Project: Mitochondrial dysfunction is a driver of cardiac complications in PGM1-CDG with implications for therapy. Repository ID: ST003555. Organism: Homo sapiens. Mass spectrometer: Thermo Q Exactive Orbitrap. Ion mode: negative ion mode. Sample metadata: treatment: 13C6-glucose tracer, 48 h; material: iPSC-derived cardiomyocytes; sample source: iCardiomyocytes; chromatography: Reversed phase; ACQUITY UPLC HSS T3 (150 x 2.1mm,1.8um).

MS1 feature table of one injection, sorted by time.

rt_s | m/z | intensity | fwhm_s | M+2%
1827 | 471.381 | 6.2e5 | 25 | -
1828 | 415.317 | 1.2e7 | 22 | 3
1828 | 139.077 | 1.4e6 | 13 | -
1828 | 158.119 | 1.3e7 | 24 | -
1828 | 227.213 | 6.9e6 | 14 | -
1828 | 427.318 | 5.0e6 | 14 | 3
1828 | 108.996 | 1.3e6 | 122 | -
1828 | 391.274 | 1.2e6 | 22 | 33
1828 | 304.228 | 1.2e6 | 16 | -
1828 | 403.273 | 1.0e6 | 12 | -
1828 | 123.012 | 5.2e5 | 62 | -
1829 | 497.416 | 8.4e5 | 15 | -
1829 | 512.408 | 4.8e5 | 15 | -
1830 | 240.233 | 7.4e5 | 12 | -
1831 | 496.412 | 2.7e6 | 14 | -
1832 | 413.375 | 4.8e6 | 13 | 3
1832 | 248.202 | 2.3e6 | 11 | -
1833 | 272.223 | 1.2e6 | 10 | -
1833 | 335.270 | 1.0e6 | 12 | -
1833 | 403.296 | 8.8e5 | 13 | -
1833 | 334.238 | 5.0e5 | 16 | -
1833 | 463.318 | 1.8e6 | 13 | -
1833 | 434.303 | 6.1e5 | 17 | -
1834 | 141.017 | 6.8e6 | 15 | -
1834 | 340.285 | 4.8e5 | 11 | -
1835 | 501.355 | 8.5e5 | 15 | -
1836 | 254.371 | 3.0e6 | 4 | -
1837 | 421.307 | 2.6e6 | 13 | -
1837 | 409.343 | 8.3e5 | 21 | -
1837 | 526.459 | 1.2e6 | 20 | -
1837 | 426.370 | 5.7e5 | 35 | -
1837 | 486.428 | 5.5e5 | 14 | -
1839 | 423.359 | 7.3e5 | 7 | -
1840 | 378.337 | 4.5e6 | 7 | -
1840 | 213.186 | 4.7e5 | 9 | -
1840 | 438.359 | 1.7e7 | 9 | 4
1840 | 424.343 | 7.2e5 | 9 | -
1840 | 486.391 | 7.0e5 | 39 | -
1841 | 210.150 | 7.5e6 | 24 | -
1841 | 251.201 | 4.7e6 | 8 | -
1841 | 172.098 | 3.3e6 | 13 | -
1841 | 212.166 | 2.0e6 | 16 | -
1841 | 369.275 | 1.6e6 | 13 | -
1841 | 338.269 | 9.9e5 | 9 | -
1841 | 213.074 | 5.6e5 | 37 | -
1842 | 602.330 | 1.1e6 | 11 | 27
1842 | 599.321 | 8.4e5 | 10 | -
1843 | 254.249 | 2.0e6 | 14 | -
1843 | 125.097 | 5.0e5 | 15 | -
1844 | 489.278 | 1.9e6 | 9 | -
1844 | 499.339 | 8.1e5 | 9 | -
1844 | 401.338 | 1.2e6 | 17 | -
1844 | 324.254 | 5.5e5 | 5 | -
1844 | 212.080 | 4.8e5 | 99 | -
1845 | 251.352 | 9.9e6 | 3 | -
1846 | 130.944 | 1.2e7 | 16 | -
1846 | 255.366 | 9.4e5 | 5 | -
1846 | 403.317 | 7.2e5 | 47 | -
1846 | 483.380 | 2.3e6 | 15 | -
1846 | 530.370 | 8.7e5 | 11 | -
1846 | 356.299 | 6.9e5 | 20 | -
1846 | 635.722 | 5.8e5 | 9 | -
1846 | 554.454 | 4.7e5 | 13 | -
1847 | 633.716 | 5.2e6 | 9 | -
1847 | 414.500 | 1.3e6 | 13 | -
1847 | 414.314 | 9.1e5 | 14 | -
1847 | 429.397 | 7.5e5 | 11 | -
1847 | 239.060 | 7.4e5 | 9 | -
1847 | 612.691 | 6.6e5 | 4 | -
1847 | 365.377 | 4.8e5 | 8 | -
1847 | 459.335 | 4.8e5 | 10 | -
1847 | 587.650 | 5.3e6 | 15 | -
1847 | 632.710 | 1.6e6 | 8 | -
1847 | 678.737 | 1.5e6 | 9 | -
1847 | 530.725 | 1.3e6 | 14 | -
1847 | 537.586 | 5.9e5 | 9 | -
1847 | 677.730 | 5.3e5 | 6 | -
1847 | 593.649 | 5.1e5 | 10 | -
1847 | 608.660 | 4.8e5 | 9 | -
1848 | 250.346 | 8.3e6 | 3 | -
1848 | 610.675 | 2.3e6 | 11 | -
1848 | 759.663 | 1.9e6 | 10 | -
1848 | 255.381 | 1.9e6 | 12 | -
1848 | 578.532 | 9.4e5 | 11 | -
1848 | 252.023 | 8.6e5 | 9 | -
1848 | 596.696 | 8.2e5 | 11 | -
1848 | 257.554 | 6.8e5 | 8 | -
1848 | 682.768 | 6.0e5 | 7 | -
1848 | 255.252 | 5.6e5 | 12 | -
1848 | 658.685 | 5.5e5 | 6 | -
1848 | 130.944 | 1.5e7 | 16 | -
1848 | 313.385 | 1.0e7 | 11 | -
1848 | 300.376 | 5.4e6 | 13 | -
1848 | 600.662 | 5.0e6 | 15 | 8
1848 | 287.368 | 3.3e6 | 10 | -
1848 | 531.732 | 2.3e6 | 14 | -
1848 | 312.379 | 2.0e6 | 9 | -
1848 | 599.655 | 1.7e6 | 14 | -
1848 | 700.731 | 1.7e6 | 14 | -
1848 | 335.367 | 1.5e6 | 17 | -
